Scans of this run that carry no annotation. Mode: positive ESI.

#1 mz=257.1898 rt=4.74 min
above 50% of base peak	145.1009,257.1901,121.1011,159.1167,240.0962,173.1322,215.1792
10-50%	157.1011,131.0853,171.1165,199.1480,239.1790,95.0858,81.0701,213.1636,183.1161,133.1008,169.1009,201.1268,69.0703,143.0848,67.0547,197.1319,93.0701,109.1013,119.0854,214.1691,135.0799

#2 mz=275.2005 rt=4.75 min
above 50% of base peak	133.1011,119.0856,105.0701,275.2002,147.1166,93.0702
10-50%	91.0546,81.0703,107.0858,121.1012,95.0858,79.0547,67.0548,69.0705,135.1167,55.0549,145.1011,131.0855,134.1044,109.1014,159.1168,161.1323,135.0806,106.0735,137.0597,149.0961,83.0859,120.0890

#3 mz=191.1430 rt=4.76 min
above 50% of base peak	191.1427
10-50%	107.0857,173.1323,121.1012,69.0340,135.0803,83.0495,133.1011,135.1165
below 10%	131.0853,147.1166,69.0704,95.0858,105.9633,149.1324,149.0959,145.1011,121.0652,158.1084,93.0699,109.1013,83.0858,81.0703,119.0855,55.0548,105.0700,163.0275,61.0111

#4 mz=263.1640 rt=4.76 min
above 50% of base peak	123.0440
10-50%	147.0801,133.1008,81.0704,95.0857
below 10%	67.0548,95.0493,161.0957,107.0855,119.0852,166.0494,69.0703,124.0475,93.0701,97.0285,147.1162,135.0801,189.1634,109.1011,135.1163,111.0440,105.0698,57.0704,149.0958,109.0649,137.0593,121.0647,121.1011

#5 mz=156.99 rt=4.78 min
above 50% of base peak	115.9642,125.0025
10-50%	106.9922,74.9380,133.9746,97.0079,92.9484
below 10%	78.9974,110.0716,72.9376,114.9653,113.9638,126.9554,116.9607,142.0777,102.0916,53.9397,156.9905,148.0181,116.9717,134.9726

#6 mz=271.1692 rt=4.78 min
above 50% of base peak	213.1271,195.1167,109.0650,171.1167,135.0802
10-50%	211.1478,63.8962,105.0701,169.1008,271.1689,143.0853,93.0702,107.0858,145.1009,149.0961,113.9636,159.0803,229.1590,183.1164,253.1583,95.0858,180.0935,196.1236,119.0857,185.1319,157.1004,131.0855,173.0958

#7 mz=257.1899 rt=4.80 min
above 50% of base peak	145.1011
10-50%	257.1897,159.1167,131.0855,157.1011,171.1167,240.0963,173.1322,239.1791,81.0702,117.0700,197.1321,169.1012,143.0853,183.1167,121.1012,95.0859,67.0548
below 10%	119.0856,146.1042,199.1484,109.1013,133.1012,129.0699,69.0704,105.0700,107.0858,147.1165

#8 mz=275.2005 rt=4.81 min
above 50% of base peak	133.1011,105.0701,119.0855,275.2002,147.1166
10-50%	91.0546,81.0703,145.1010,93.0701,107.0857,67.0548,131.0855,55.0549,95.0858,69.0704,79.0547,159.1166,161.1322,121.1012,83.0859,109.1014,173.1319,117.0700
below 10%	134.1047,163.1116,257.1907,135.1164,157.1011

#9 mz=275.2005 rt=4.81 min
above 50% of base peak	133.1011,105.0701,119.0856,147.1166
10-50%	91.0545,275.2002,81.0703,93.0702,107.0857,95.0858,67.0548,79.0547,134.1044,145.1011,55.0549,121.1012,69.0704,131.0854,159.1166,161.1322,83.0860,120.0888,109.1013,135.1169,148.1198,106.0734,173.1323,117.0700

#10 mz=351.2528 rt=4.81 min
above 50% of base peak	137.0595
10-50%	147.1167,81.0703,93.0702,259.2055,135.1168,133.1011,107.0857,121.1011,119.0855,95.0859,67.0548,161.1321,105.0700,149.1322,79.0545,159.1165,109.1013,145.1010,91.0546,111.0441,131.0851,69.0705
below 10%	185.1323,241.1947,83.0858,163.1479,57.0341

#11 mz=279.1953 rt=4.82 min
above 50% of base peak	95.0859,111.0443,69.0705,81.0703,67.0548,109.1014,125.0598,126.1025,121.1013,107.0858
10-50%	93.0702,135.1167,83.0860,123.1169,149.0232,159.1167,55.0549,149.1324,163.1114,123.0805,177.1271,233.1896,57.0706,135.0804,111.0806,145.1013,137.1324,215.1799

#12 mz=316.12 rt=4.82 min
above 50% of base peak	286.0707
10-50%	301.0941,60.0450,316.1176,287.0740
below 10%	300.0865,302.0978,268.0601,254.2476,280.2630,81.0703,283.0833,95.0857,67.0550,133.1011,69.0703,109.1015,298.2740,107.0859,93.0700,179.1060,83.0856,121.1008,91.0541,97.1009,56.0498,55.0546

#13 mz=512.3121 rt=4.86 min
above 50% of base peak	272.1755
10-50%	244.1807,273.1785
below 10%	202.1338,245.1840,126.1028,290.1869,81.0702,176.1178,232.1440,231.1362,254.1652,67.0548,204.1134,95.0858,257.1519,255.1498

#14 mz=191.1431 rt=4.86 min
above 50% of base peak	191.1429
10-50%	107.0858,173.1323,69.0341,135.0804,83.0496
below 10%	121.1013,131.0856,133.1012,147.1167,69.0704,158.1087,149.1323,149.0959,135.1170,145.1010,121.0650,95.0858,105.0701,93.0703,119.0857,109.1013,83.0858,105.9632,176.1194,97.0651,148.0818,55.0548

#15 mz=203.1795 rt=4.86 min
above 50% of base peak	147.1167,203.1793,119.0856,105.0701
10-50%	133.1011,95.0859,81.0704,109.1013,161.1324,107.0858,69.0704,121.1012,123.1168,84.9601
below 10%	93.0703,148.1203,109.0760,175.1479,160.1246,135.1169,91.0545,67.0547,55.0547,180.9837,134.1042,162.1358,120.0890,106.0733

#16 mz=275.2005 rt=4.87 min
above 50% of base peak	133.1012,119.0857,105.0702,275.2005,147.1168
10-50%	91.0546,81.0704,93.0703,145.1011,67.0549,95.0859,159.1168,107.0858,131.0856,55.0549,69.0705,79.0547,161.1322,83.0860,121.1014,109.1014,117.0702,173.1325,134.1044
below 10%	149.0959,163.1116,110.0603,257.1897

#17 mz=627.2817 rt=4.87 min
above 50% of base peak	567.2608,627.2813
10-50%	568.2633,507.2403
below 10%	494.2314,549.2494,508.2421,495.2371,609.2719,539.2267,493.2239,126.1026,449.1977,595.2560,596.2618,464.2216,526.2576,423.2168,599.2855,481.2254,434.2104,433.2022,550.2516,535.2325,536.2380,566.2570,507.3098,435.2206

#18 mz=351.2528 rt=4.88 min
above 50% of base peak	259.2054,147.1166,133.1011,93.0702,135.1168,107.0857,161.1323,81.0703,121.1012,119.0856,95.0859
10-50%	105.0702,149.1324,79.0547,145.1010,67.0548,159.1166,185.1323,91.0545,175.1480,241.1947,109.1014,63.8974,131.0856,171.1166,173.1322,157.1011,260.2081

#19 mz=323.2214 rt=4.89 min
above 50% of base peak	71.0861,123.0805,95.0858,99.0807
10-50%	93.0702,81.0704,165.1273,105.0700,161.1323,179.1428,121.0649,107.0856,149.0960,121.1013,277.2159,163.1116,67.0548,131.0854,109.1015,119.0855,69.0704,177.1268,83.0858,189.1268,109.0650,191.1423,135.0804,79.0546

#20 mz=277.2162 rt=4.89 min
above 50% of base peak	93.0702,107.0858
10-50%	121.1013,81.0703,135.1168,69.0704,95.0858,119.0856,277.2157,79.0547,105.0701,161.1324,133.1012,147.1167,149.1324,55.0549,163.1479,67.0548,83.0860,175.1481,71.0861,109.1015,221.1533,163.1115,145.1008,91.0546,57.0706
below 10%	131.0855

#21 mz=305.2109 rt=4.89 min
above 50% of base peak	123.0805,95.0858,121.0649
10-50%	71.0861,163.1115,191.1429,93.0702,135.0804,165.1272,99.0808,81.0703,67.0548,305.2109,131.0855,149.0961,107.0856,177.1273,109.0650,121.1013,161.1326,109.1013,105.0701,119.0856,189.1275,97.0650,259.2059,249.1483,95.0494

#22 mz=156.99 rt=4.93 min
above 50% of base peak	115.9645
10-50%	125.0029,106.9924,74.9382,133.9749,97.0081,92.9487
below 10%	78.9976,110.0717,102.0918,72.9378,113.9640,142.0779,116.9609,116.9721,114.9662,126.9559,156.9911,53.9399,133.9502

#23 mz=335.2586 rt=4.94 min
above 50% of base peak	289.2529,317.2477
10-50%	81.0705,109.0652,95.0860,165.1277,147.1169,107.0861,105.0704,93.0705,119.0858,135.1171,177.1272,121.1015,133.1013,161.1325,109.1014,69.0706,290.2559,67.0549,149.1327,159.1167,123.1173,83.0860,145.1015,121.0647,55.0550,318.2513

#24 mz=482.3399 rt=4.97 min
above 50% of base peak	205.1216
10-50%	206.1287,204.1138,482.3412,190.0980
below 10%	64.0498,84.0816,126.1030,454.3447,109.0766,162.1031,64.0460,207.1329

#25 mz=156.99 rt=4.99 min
above 50% of base peak	115.9646
10-50%	125.0030,106.9926,74.9383,133.9751,97.0083
below 10%	92.9487,78.9978,110.0718,72.9380,156.9910,116.9609,116.9722,113.9643,102.0920,114.9660,126.9561,53.9400,142.0778,130.0084

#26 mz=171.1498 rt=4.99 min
above 50% of base peak	89.0717,171.1496,72.0452,148.9780
10-50%	130.9669,83.0864,107.9510,89.9407
below 10%	125.9614,130.9583,156.0933,55.0551,121.9576,148.0187,97.0082,69.0706,130.0085,120.0243,143.0854,90.0751,67.0549,113.9639,122.9648,56.9655,73.0483,71.9302,146.9624,57.0708

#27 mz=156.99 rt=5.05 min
above 50% of base peak	115.9641
10-50%	125.0024,74.9380,106.9921,133.9745,97.0078,92.9483
below 10%	78.9974,110.0715,72.9376,116.9606,102.0916,116.9716,142.0775,134.9712,126.9552,113.9636,156.9906,53.9398,114.9666

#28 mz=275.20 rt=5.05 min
above 50% of base peak	133.1010,105.0700,147.1166,119.0855,275.2000
10-50%	91.0545,81.0703,107.0857,95.0858,135.1167,93.0701,121.1014,67.0548,79.0547,145.1007,131.0853,159.1165,69.0704,161.1320,55.0549,109.1015,83.0859,135.0799,137.0593,149.0958,134.1043,117.0698,257.1890

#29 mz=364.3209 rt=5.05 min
above 50% of base peak	91.0545,256.2631
10-50%	272.2580,364.3207,242.2475
below 10%	88.0761,257.2665,92.0578,102.0914,118.0864,273.2608,212.2378,254.2469,86.0604,57.0705,81.0704,71.0861,104.0708,243.2522

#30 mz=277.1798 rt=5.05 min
above 50% of base peak	137.0595
10-50%	93.0702,81.0703,107.0857,121.1011,135.1167,111.0441,95.0858
below 10%	79.0546,67.0548,147.1165,138.0630,69.0704,109.0649,133.1010,109.1013,149.1324,161.0959,119.0855,83.0859,175.1114,105.0700,55.0549,149.0965,91.0545,161.1316,55.0182,125.0596

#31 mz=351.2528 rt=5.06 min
above 50% of base peak	259.2053,147.1165,133.1010,93.0701,135.1167,119.0855,81.0702,107.0857,121.1012,95.0858
10-50%	161.1324,105.0699,149.1323,67.0546,131.0853,159.1163,109.1014,79.0547,145.1009,91.0545,171.1174,173.1322,241.1940,185.1324,69.0704,175.1478,351.2526,157.1013

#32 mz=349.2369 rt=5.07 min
above 50% of base peak	57.0341,81.0703,119.0855,93.0701,95.0858,67.0548,219.1739,107.0857,145.1009,105.0700,91.0545,133.1012,247.1690,131.0854,79.0547
10-50%	69.0704,159.1165,121.1011,147.1168,109.1013,135.1167,85.0653,55.0550,257.1899,117.0702,109.0647,301.2003,173.1323

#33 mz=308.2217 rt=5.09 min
above 50% of base peak	69.0704,67.0548,81.0704,93.0702
10-50%	95.0858,107.0857,79.0547,176.1433,109.1014,91.0546,119.0854,133.1011,121.1013,117.0696,105.0700,55.0548,131.0854,120.0807,126.1026,148.1123,135.1165
below 10%	80.0498,83.0857,147.1166,134.0963,106.0654,149.1323,290.2119

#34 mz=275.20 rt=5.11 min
above 50% of base peak	275.2005,133.1011,105.0701,147.1167,119.0856
10-50%	91.0545,93.0702,81.0703,95.0858,107.0856,145.1008,131.0854,159.1166,67.0549,69.0704,55.0548,79.0548,121.1010,83.0860,161.1320,109.0649,173.1323,109.1011,257.1892,121.0650,117.0702,83.0497,135.0806

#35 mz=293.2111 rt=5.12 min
above 50% of base peak	293.2109,275.2005,107.0858,81.0704,93.0702,133.1012,95.0859,69.0705
10-50%	147.1169,179.1065,105.0701,67.0548,64.0483,151.1119,121.1013,91.0546,119.0856,161.0959,145.1011,64.0520,79.0546,131.0856,121.0647,159.1169,123.0805,109.1013,135.1167,55.0548

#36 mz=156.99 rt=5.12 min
above 50% of base peak	115.9642
10-50%	125.0026,74.9380,106.9922,133.9746,97.0079,92.9484
below 10%	78.9975,116.9610,63.9139,116.9719,110.0714,102.0916,113.9639,72.9377,114.9664,126.9554,142.0777,156.9903

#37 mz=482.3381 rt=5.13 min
above 50% of base peak	205.1209
10-50%	206.1280,204.1129,482.3371,190.0973
below 10%	126.1026,84.0813,109.0763,166.0974,162.1026,454.3433,178.0976,67.0549,207.1310,95.0862,464.3250,121.1014,81.0704,230.1292

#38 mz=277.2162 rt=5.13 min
above 50% of base peak	93.0702,121.1013,107.0857,135.1167,81.0703,79.0547
10-50%	95.0858,67.0548,149.1323,69.0705,277.2161,133.1012,119.0857,83.0859,55.0549,109.1014,111.0806,105.0701,91.0547,147.1165,137.0596,55.0185,161.1321,95.0495,145.1015,163.1481,97.0652
below 10%	171.1169

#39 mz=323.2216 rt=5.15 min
above 50% of base peak	97.0650,163.1116,305.2108
10-50%	259.2045,93.0702,69.0704,95.0858,81.0703,121.1013,323.2212,107.0859,55.0185,109.1012,133.1009,135.1171,147.1170,121.0649,67.0547,83.0860,55.0548,105.0700,119.0853,123.0803,79.0545,137.0958,71.0860,277.2157,159.1166

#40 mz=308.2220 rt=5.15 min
above 50% of base peak	69.0704,67.0548,81.0703
10-50%	93.0701,95.0859,176.1432,107.0858,79.0547,109.1013,133.1008,80.0499,55.0549,121.1013,91.0545,117.0700,148.1118,159.1168,131.0853
below 10%	105.0701,106.0652,135.1165,204.1385,71.0497,120.0811,109.0652,108.0810,97.0649,119.0852

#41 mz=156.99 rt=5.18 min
above 50% of base peak	115.9641
10-50%	125.0025,74.9380,106.9921,133.9745
below 10%	92.9484,97.0078,78.9974,110.0713,116.9717,116.9604,113.9639,72.9377,114.9645,156.9903,102.0916,126.9549,142.0775

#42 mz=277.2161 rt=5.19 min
above 50% of base peak	137.0596
10-50%	93.0702,135.1168,81.0703,121.1013,107.0858,111.0442
below 10%	95.0859,79.0547,67.0548,149.1324,133.1012,138.0630,69.0704,109.0650,147.1168,161.0959,277.2164,109.1013,119.0856,83.0860,55.0549,175.1114,105.0702,149.0960,161.1323,91.0545,55.0182

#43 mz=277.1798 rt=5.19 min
above 50% of base peak	137.0596
10-50%	81.0703,93.0702,121.1013,135.1168,111.0443,107.0858
below 10%	95.0859,79.0547,138.0629,67.0548,109.0650,69.0704,147.1166,149.1323,161.0959,133.1011,175.1117,109.1014,119.0857,83.0860,55.0549,151.0754,125.0598,149.0962,203.1795,131.0855,105.0702

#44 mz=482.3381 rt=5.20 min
above 50% of base peak	205.1209
10-50%	206.1277,204.1130,482.3371,190.0974
below 10%	84.0813,109.0762,464.3283,126.1027,178.0974,162.1026,166.0978,454.3430,207.1319,81.0704

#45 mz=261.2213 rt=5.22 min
above 50% of base peak	93.0703,121.1014,107.0859,135.1169,81.0704,149.1325,261.2214,95.0860,243.2108,79.0548,163.1482
10-50%	67.0549,109.1015,133.1013,161.1324,147.1169,119.0858,131.0856,145.1013,173.1326,105.0702,69.0705,91.0546,159.1168,83.0860,187.1482,177.1639,55.0550

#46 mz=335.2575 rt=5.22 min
above 50% of base peak	81.0703,95.0858,67.0548,109.1013,135.1167
10-50%	121.1012,93.0702,107.0857,57.0341,335.2574,149.1322,261.2208,79.0546,133.1011,123.1167,161.1321,147.1165,69.0704,119.0855,105.0700,91.0545,163.1478,243.2105,83.0860,173.1324,131.0856,55.0549,145.1007

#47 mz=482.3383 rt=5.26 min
above 50% of base peak	205.1209
10-50%	206.1274,204.1132
below 10%	190.0974,482.3385,109.0763,84.0811,126.1026,162.1026,178.0971,166.0974,464.3266

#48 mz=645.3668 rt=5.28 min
above 50% of base peak	189.0058,174.9901,333.1363,199.0265
10-50%	203.0212,185.0106,215.0210,211.0264,331.1346,191.0365,225.0422,277.0738,177.0206,237.0415,201.0055,169.0159,249.0420,209.0114,263.0568,213.0426,223.0261,330.1232,197.0111,170.9951,239.0579,205.0519,265.0739,251.0581

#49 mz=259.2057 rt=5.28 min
above 50% of base peak	159.1169,173.1325,133.1013
10-50%	105.0703,185.1326,147.1169,145.1013,119.0858,259.2057,117.0702,131.0856,143.0856,171.1169,199.1480,241.1953,161.1325,157.1012,129.0699,81.0704,91.0546,95.0859,93.0704,160.1201,67.0549
below 10%	69.0706,55.0550,121.1014,107.0858

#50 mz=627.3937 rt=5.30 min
above 50% of base peak	333.1737,315.1630
10-50%	351.1844,334.1770
below 10%	316.1664,189.0055,203.0211,174.9901,185.0107,356.1893,352.1876,199.0261,215.0216,241.1104,259.1218,237.0406,191.0354,126.1015,277.0731

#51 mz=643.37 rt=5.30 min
above 50% of base peak	331.1358,329.1201
10-50%	126.1027,330.1403,332.1386
below 10%	281.0984,127.1065,349.1435,283.1156,243.0680,327.1046,279.0835,328.1214,204.1128,275.0734,107.0857,255.0677,257.0839,237.0583,241.0521,84.0812,301.0888,289.0884,90.9482,271.0999,325.0903,333.1707,348.1495

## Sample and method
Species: Euphorbiaceae
Mass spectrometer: Q-Exactive Plus
Preparation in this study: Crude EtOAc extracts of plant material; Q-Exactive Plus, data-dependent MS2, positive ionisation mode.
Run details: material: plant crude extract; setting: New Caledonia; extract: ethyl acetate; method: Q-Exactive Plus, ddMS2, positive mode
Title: New Caledonian Euphorbiaceae part1
Tags: euphorbiaceae, new-caledonia
